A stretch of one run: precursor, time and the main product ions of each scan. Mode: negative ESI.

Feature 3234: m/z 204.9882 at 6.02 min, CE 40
strong (>30%): 201.0714 202.0788 203.0873
medium (5-30%): 122.9856
weak (<5%): 82.0671 90.0370 202.9777

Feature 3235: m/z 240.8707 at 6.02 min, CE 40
strong (>30%): 201.0716 202.0788 203.0874
medium (5-30%): 240.8719
weak (<5%): 85.1033 182.0550 202.0461 202.0507 219.0814

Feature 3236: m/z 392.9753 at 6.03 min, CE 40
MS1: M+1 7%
strong (>30%): 201.0716 202.0788 203.0871
medium (5-30%): 61.9885 202.9776
weak (<5%): 108.8916

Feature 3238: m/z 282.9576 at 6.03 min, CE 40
strong (>30%): 201.0718 202.0788 203.0875
medium (5-30%): 59.0140 78.9590 200.9524
weak (<5%): 135.0420 201.2411

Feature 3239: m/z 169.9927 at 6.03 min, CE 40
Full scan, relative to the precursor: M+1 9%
strong (>30%): 62.5223 63.1917 64.3955 79.9535 82.6515 87.8868 92.8414 154.1098

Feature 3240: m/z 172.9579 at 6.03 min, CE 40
strong (>30%): 52.8444 68.7925 105.7314 156.9452

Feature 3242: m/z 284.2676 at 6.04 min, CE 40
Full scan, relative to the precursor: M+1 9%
strong (>30%): 201.0716 202.0788 203.0873
medium (5-30%): 284.2679
weak (<5%): 74.0171 202.0583

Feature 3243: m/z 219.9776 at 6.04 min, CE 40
strong (>30%): 201.0717 202.0788 203.0873
medium (5-30%): 61.9885
weak (<5%): 119.0073 201.0951

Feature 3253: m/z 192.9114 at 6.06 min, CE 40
strong (>30%): 76.6836 88.7044 163.6698 191.2619 192.9121

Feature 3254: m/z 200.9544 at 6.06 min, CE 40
strong (>30%): 59.0140
medium (5-30%): 78.9592
weak (<5%): 118.9426

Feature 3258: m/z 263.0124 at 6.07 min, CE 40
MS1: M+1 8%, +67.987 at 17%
strong (>30%): 201.0715 202.0788 203.0868
medium (5-30%): 59.0140
weak (<5%): 151.9577

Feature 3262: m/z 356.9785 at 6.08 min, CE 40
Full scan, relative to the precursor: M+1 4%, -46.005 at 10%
strong (>30%): 201.0716 202.0788 203.0873
medium (5-30%): 59.0141 141.0172 192.9730
weak (<5%): 159.1427 203.0520 240.8720

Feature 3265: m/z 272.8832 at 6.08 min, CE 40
strong (>30%): 116.9287 201.0715 202.0788 203.0873
medium (5-30%): 272.8839
weak (<5%): 63.9677 88.0915 203.0518 219.0817

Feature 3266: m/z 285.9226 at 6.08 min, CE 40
strong (>30%): 201.0715 202.0788 203.0876
medium (5-30%): 61.9884
weak (<5%): 115.0079 202.0169 203.9195

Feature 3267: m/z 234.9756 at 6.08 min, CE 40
strong (>30%): 116.9288 201.0715 202.0788 203.0873
medium (5-30%): 59.0139
weak (<5%): 181.8357 202.9777

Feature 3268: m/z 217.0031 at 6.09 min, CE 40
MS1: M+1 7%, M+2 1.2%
strong (>30%): 201.0716 202.0788 203.0872
medium (5-30%): 59.0140
weak (<5%): 60.0175 134.8999 149.9517 182.9424

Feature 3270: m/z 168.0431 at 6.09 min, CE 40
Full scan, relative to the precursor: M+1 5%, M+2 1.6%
strong (>30%): 78.9592
weak (<5%): 55.9069 60.3436 109.2706

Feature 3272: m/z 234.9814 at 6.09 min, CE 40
strong (>30%): 201.0713 202.0788 203.0870
medium (5-30%): 59.0139 219.0816
weak (<5%): 64.0841 156.8958 168.9893 219.9742 234.9803

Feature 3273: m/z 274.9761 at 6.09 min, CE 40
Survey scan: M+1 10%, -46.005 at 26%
strong (>30%): 201.0711 202.0788 203.0872
medium (5-30%): 59.0140
weak (<5%): 83.9050

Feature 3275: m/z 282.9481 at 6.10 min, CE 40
strong (>30%): 59.0139 200.9446 201.0715 202.0788 203.0872
medium (5-30%): 78.9594 118.9426

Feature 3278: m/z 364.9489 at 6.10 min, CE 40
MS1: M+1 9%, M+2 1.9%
strong (>30%): 59.0140 200.9448 201.0719 202.0788 203.0877
medium (5-30%): 78.9593 118.9428 282.9503
weak (<5%): 55.0517 201.0278 202.9789 203.0519 240.2569 250.2867

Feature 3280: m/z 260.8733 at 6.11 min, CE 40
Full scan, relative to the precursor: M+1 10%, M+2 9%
strong (>30%): 201.0712 202.0788 203.0872
medium (5-30%): 118.9421 260.8736
weak (<5%): 73.0948 78.9591 136.9534 178.8995 202.9782 203.0523

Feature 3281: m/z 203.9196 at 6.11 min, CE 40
strong (>30%): 201.0715 202.0788
medium (5-30%): 61.9885
weak (<5%): 82.0936 177.1663

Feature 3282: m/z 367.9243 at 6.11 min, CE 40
strong (>30%): 201.0718 202.0788 203.0875
medium (5-30%): 61.9885 203.9200
weak (<5%): 56.0225 70.9618 87.9447 166.0033 201.0498 202.9793 219.0843 285.9244

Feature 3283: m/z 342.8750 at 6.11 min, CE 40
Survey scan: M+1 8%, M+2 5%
strong (>30%): 201.0715 202.0788 203.0870
medium (5-30%): 118.9420 260.8736
weak (<5%): 78.9591 80.9089 100.9135 110.1120 201.0952 203.0523 219.0820 304.7340 329.2244

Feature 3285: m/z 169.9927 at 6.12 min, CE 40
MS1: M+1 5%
strong (>30%): 56.6398 91.4105 124.9349

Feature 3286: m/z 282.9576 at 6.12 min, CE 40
strong (>30%): 59.0139 200.9451 201.0713 202.0788 203.0870
medium (5-30%): 118.9422
weak (<5%): 78.9591

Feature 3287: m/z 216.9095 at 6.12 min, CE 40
strong (>30%): 59.0139 201.0713 202.0788 203.0871
medium (5-30%): 96.9603 174.9927
weak (<5%): 56.9824 203.0511

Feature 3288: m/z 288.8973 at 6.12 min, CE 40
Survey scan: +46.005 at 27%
strong (>30%): 201.0717 202.0788 203.0872
medium (5-30%): 61.9886
weak (<5%): 130.9811 146.9655 198.9555 203.0517 272.1419

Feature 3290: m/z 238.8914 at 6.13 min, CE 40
strong (>30%): 201.0717 202.0788 203.0872
medium (5-30%): 96.9603 202.1027 223.0277
weak (<5%): 59.0139 127.8851 202.9770 219.0824

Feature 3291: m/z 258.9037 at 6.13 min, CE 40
strong (>30%): 201.0710 202.0788 203.0873
medium (5-30%): 96.9699
weak (<5%): 78.9592 176.9012 219.0814

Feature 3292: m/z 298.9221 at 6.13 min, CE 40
strong (>30%): 201.0713 202.0788 203.0872
medium (5-30%): 59.0139 200.9464
weak (<5%): 140.8855 209.9027 217.0049 219.0808 291.0247

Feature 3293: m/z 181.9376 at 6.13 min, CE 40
strong (>30%): 96.9600
medium (5-30%): 60.4612 95.7424 167.6630

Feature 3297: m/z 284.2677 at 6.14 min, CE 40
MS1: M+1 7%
strong (>30%): 201.0714 202.0788 203.0873
medium (5-30%): 284.2690

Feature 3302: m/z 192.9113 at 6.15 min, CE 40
strong (>30%): 59.8882 89.0894 133.1587 154.8541 192.9123

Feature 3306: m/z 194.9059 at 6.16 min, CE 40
strong (>30%): 177.8952 178.9036
medium (5-30%): 53.0674 58.3895 63.3093 66.3447

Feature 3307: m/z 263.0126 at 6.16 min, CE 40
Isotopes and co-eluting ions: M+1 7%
strong (>30%): 201.0716 202.0788 203.0873
medium (5-30%): 59.0141
weak (<5%): 78.9592 141.0171 191.8449

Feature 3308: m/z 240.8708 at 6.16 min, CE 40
strong (>30%): 201.0714 202.0788 203.0869
medium (5-30%): 78.9594 240.8707
weak (<5%): 96.9698 112.9766 133.1238 202.1579

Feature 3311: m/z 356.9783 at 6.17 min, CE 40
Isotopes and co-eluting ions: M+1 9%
strong (>30%): 201.0711 202.0788 203.0870
medium (5-30%): 59.0140
weak (<5%): 141.0170 192.9733 274.9756

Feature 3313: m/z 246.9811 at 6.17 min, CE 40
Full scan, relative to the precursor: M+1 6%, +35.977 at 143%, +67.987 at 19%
strong (>30%): 201.0715 202.0788 203.0876
medium (5-30%): 59.0139
weak (<5%): 82.0900 204.8252 238.7266

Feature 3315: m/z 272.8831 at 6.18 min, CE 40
strong (>30%): 116.9287 201.0716 202.0788 203.0871
medium (5-30%): 272.8835
weak (<5%): 150.8622 219.0829

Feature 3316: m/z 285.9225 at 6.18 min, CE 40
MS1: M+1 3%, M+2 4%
strong (>30%): 201.0717 202.0788 203.0872
medium (5-30%): 61.9885
weak (<5%): 161.9996 202.0534 202.9763

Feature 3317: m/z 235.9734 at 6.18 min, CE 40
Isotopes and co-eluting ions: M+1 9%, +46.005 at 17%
strong (>30%): 116.9287 201.0717 202.0788 203.0870
medium (5-30%): 59.0140
weak (<5%): 163.9086 195.9897 202.9757 219.0809

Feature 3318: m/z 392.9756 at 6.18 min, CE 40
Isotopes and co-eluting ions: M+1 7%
strong (>30%): 201.0718 202.0788 203.0871
medium (5-30%): 61.9885
weak (<5%): 146.9673 203.0515 312.3299 392.9784

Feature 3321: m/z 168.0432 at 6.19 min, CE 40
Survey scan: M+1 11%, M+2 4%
strong (>30%): 78.9591
medium (5-30%): 65.2958 71.5045 77.8282 82.1781 96.1919 96.6327 106.4154 117.1398

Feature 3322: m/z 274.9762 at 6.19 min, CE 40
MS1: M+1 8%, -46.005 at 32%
strong (>30%): 201.0716 202.0788 203.0871
medium (5-30%): 59.0140
weak (<5%): 116.9288 219.0835

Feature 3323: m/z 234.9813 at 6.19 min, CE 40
strong (>30%): 201.0714 202.0788 203.0873
medium (5-30%): 59.0140
weak (<5%): 93.9967 168.9892 203.0520 219.0822

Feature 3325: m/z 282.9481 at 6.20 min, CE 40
strong (>30%): 201.0714 202.0788 203.0875
medium (5-30%): 59.0141 78.9594 118.9424 200.9447
weak (<5%): 51.0312

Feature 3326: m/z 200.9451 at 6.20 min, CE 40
strong (>30%): 59.0139
medium (5-30%): 78.9593 118.9424

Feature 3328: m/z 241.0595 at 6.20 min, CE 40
strong (>30%): 201.0711 202.0788 203.0872
medium (5-30%): 78.9592 96.9699 202.9785
weak (<5%): 192.8047

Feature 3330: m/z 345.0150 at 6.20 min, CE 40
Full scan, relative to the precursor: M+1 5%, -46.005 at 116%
strong (>30%): 59.0138 201.0713 202.0788 203.0878
medium (5-30%): 141.0176
weak (<5%): 54.9277 56.8979 155.0383 178.8224 185.7878 193.0318 219.0821

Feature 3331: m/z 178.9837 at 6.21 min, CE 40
strong (>30%): 59.0142 87.0089 96.9698 161.0460 169.0593 178.9835

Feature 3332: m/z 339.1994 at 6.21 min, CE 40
strong (>30%): 201.0721 202.0788 203.0874
medium (5-30%): 78.9592 96.9699 183.0132 339.1993
weak (<5%): 73.0477

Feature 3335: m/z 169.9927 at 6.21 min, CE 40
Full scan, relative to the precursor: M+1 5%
strong (>30%): 55.2019 66.5258 129.1440

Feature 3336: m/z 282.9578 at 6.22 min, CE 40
strong (>30%): 201.0720 202.0788 203.0873
medium (5-30%): 59.0140 78.9593 200.9442
weak (<5%): 73.9344 134.1359 201.0271 202.9789 203.0516

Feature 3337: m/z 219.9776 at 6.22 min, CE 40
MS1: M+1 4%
strong (>30%): 201.0720 202.0788 203.0870
medium (5-30%): 61.9887
weak (<5%): 202.9774

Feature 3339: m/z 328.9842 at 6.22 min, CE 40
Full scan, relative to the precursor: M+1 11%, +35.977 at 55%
strong (>30%): 201.0717 202.0788 203.0869
medium (5-30%): 59.0140 141.0176 246.9812
weak (<5%): 65.9751 75.0294 129.8809 257.2726 300.1331

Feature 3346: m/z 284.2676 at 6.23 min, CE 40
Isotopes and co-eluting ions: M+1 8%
strong (>30%): 201.0717 202.0788 203.0876
medium (5-30%): 284.2691
weak (<5%): 61.9888 62.0130 93.0886 219.0822

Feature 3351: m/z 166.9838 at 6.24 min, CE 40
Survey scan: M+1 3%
strong (>30%): 138.9522 148.9738 166.9844
medium (5-30%): 76.5631

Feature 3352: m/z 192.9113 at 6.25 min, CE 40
strong (>30%): 52.0717 55.9307 59.0140 174.9017 192.9124

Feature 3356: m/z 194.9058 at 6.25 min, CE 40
strong (>30%): 177.8953
medium (5-30%): 53.6811 78.2673 117.6129 193.1740

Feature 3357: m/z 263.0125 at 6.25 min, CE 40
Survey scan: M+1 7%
strong (>30%): 201.0719 202.0788 203.0874
medium (5-30%): 59.0139
weak (<5%): 88.0189 141.0173 143.8558 202.9779 222.0284 257.2107

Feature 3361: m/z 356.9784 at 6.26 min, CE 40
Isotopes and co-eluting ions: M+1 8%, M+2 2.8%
strong (>30%): 201.0712 202.0788 203.0870
medium (5-30%): 59.0138 141.0168 192.9737 274.9763
weak (<5%): 63.0696 85.8853 121.0290 201.0254

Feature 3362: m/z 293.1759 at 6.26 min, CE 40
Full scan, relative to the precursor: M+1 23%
strong (>30%): 201.0714 202.0788 203.0871
weak (<5%): 203.0508 221.1561 276.7982

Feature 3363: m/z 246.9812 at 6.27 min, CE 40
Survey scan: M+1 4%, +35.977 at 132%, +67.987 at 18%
strong (>30%): 201.0715 202.0788 203.0873
medium (5-30%): 59.0140
weak (<5%): 203.0516

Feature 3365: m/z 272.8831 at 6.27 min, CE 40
strong (>30%): 116.9285 201.0715 202.0788 203.0872
weak (<5%): 61.0628 70.1023 104.1074 199.9199 236.0156 272.8829

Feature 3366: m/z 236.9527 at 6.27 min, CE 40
strong (>30%): 201.0716 202.0788 203.0871
medium (5-30%): 59.0140 116.9287
weak (<5%): 93.9926 181.0390 203.0513 219.0820

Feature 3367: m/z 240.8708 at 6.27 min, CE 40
strong (>30%): 201.0718 202.0788 203.0874
medium (5-30%): 240.8714

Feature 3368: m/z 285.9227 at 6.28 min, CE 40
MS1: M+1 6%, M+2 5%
strong (>30%): 201.0720 202.0788 203.0874
medium (5-30%): 61.9884
weak (<5%): 70.9275

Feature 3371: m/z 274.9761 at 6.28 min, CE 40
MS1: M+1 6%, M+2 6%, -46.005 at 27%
strong (>30%): 201.0715 202.0788 203.0874
medium (5-30%): 59.0140
weak (<5%): 69.0054 134.8856 171.1238 202.9776

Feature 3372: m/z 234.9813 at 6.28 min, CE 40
strong (>30%): 201.0715 202.0788 203.0874
medium (5-30%): 59.0138 168.9902 219.0821
weak (<5%): 225.1159

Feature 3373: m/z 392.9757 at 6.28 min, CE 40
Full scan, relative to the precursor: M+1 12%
strong (>30%): 201.0715 202.0788 203.0871
medium (5-30%): 61.9882
weak (<5%): 202.9787 203.8832 206.8676 212.0845 392.9760

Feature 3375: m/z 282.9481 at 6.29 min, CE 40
strong (>30%): 201.0716 202.0788 203.0871
medium (5-30%): 59.0140 78.9592 200.9483
weak (<5%): 109.0104 118.9418 126.8425 152.1471 203.0341

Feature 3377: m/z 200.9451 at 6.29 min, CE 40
strong (>30%): 59.0139
medium (5-30%): 78.9591 157.0375
weak (<5%): 63.9890 95.0473 100.9556 123.9744 159.0151 170.8006

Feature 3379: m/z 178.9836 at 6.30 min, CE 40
strong (>30%): 59.0142 71.0138 87.0089 96.9688
medium (5-30%): 52.9307 85.0115

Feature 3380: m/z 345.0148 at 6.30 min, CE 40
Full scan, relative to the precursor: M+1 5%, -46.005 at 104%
strong (>30%): 201.0714 202.0788 203.0872
medium (5-30%): 59.0140 141.0175
weak (<5%): 254.1586

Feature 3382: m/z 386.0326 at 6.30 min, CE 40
strong (>30%): 201.0715 202.0788 203.0872
weak (<5%): 73.9112 76.0513 104.0277 139.8145 202.9763 203.0527

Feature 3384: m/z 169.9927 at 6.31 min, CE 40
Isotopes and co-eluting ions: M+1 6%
strong (>30%): 83.5908 97.2384 111.3490 139.1098

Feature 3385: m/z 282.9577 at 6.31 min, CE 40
strong (>30%): 201.0715 202.0788 203.0872
medium (5-30%): 59.0141 78.9592 200.9489
weak (<5%): 108.8919 109.8862 146.0079 202.9778 274.9242

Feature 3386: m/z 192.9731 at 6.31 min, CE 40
strong (>30%): 59.0142 174.9005

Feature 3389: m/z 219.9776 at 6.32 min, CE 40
strong (>30%): 201.0716 202.0788 203.0872
medium (5-30%): 61.9886

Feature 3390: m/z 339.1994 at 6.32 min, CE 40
strong (>30%): 201.0716 202.0788 203.0870
medium (5-30%): 78.9593 96.9703 183.0122 339.1996
weak (<5%): 89.8810 219.0813

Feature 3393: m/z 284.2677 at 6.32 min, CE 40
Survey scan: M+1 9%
strong (>30%): 201.0715 202.0788 203.0871
medium (5-30%): 284.2680
weak (<5%): 106.0626

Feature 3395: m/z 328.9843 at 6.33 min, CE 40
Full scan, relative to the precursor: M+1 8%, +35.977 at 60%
strong (>30%): 201.0716 202.0788 203.0873
medium (5-30%): 59.0141 141.0174 246.9817
weak (<5%): 111.0572 283.1436

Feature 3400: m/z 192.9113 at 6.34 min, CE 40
strong (>30%): 59.0140 106.5308 111.5856 192.9113
medium (5-30%): 68.8617 157.2980

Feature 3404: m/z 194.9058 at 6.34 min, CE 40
strong (>30%): 177.8956
medium (5-30%): 52.1368 69.1225 70.6886 78.1384 117.9287

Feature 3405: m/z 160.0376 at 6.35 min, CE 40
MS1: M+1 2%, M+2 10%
strong (>30%): 133.0270 160.0396
medium (5-30%): 61.9418 61.9888 66.0100

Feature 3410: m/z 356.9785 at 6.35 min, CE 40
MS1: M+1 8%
strong (>30%): 201.0712 202.0788 203.0869
medium (5-30%): 59.0138 141.0179 192.9738
weak (<5%): 54.9521 79.1117 85.9892 258.0603 274.9795

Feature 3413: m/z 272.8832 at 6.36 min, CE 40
strong (>30%): 116.9288 201.0717 202.0788 203.0872
medium (5-30%): 272.8839
weak (<5%): 68.9422 135.1548 149.0487 167.8770 172.9879 203.0510

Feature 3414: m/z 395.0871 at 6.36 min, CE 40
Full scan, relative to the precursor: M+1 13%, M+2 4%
strong (>30%): 201.0716 202.0788 203.0873
medium (5-30%): 80.9653 124.0081 294.0779
weak (<5%): 165.0356 203.0519 285.8163

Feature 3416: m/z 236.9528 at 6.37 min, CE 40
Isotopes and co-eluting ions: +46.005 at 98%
strong (>30%): 116.9284 201.0711 202.0788 203.0870
medium (5-30%): 59.0140
weak (<5%): 50.0401 201.0924

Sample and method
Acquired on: Thermo Orbitrap Exploris 120
Method: QC scan range m/z 150-400
Run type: pooled QC
This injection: chromatography: HILIC; Atlantis Premier BEH Z-HILIC Column (2.1 × 100 mm, 1.7 μm); material: Colon
Data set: Untargeted metabolomics of the colon tissues from TIGARf/f mice and TIGARf/fVil1-Cre mice
Accession: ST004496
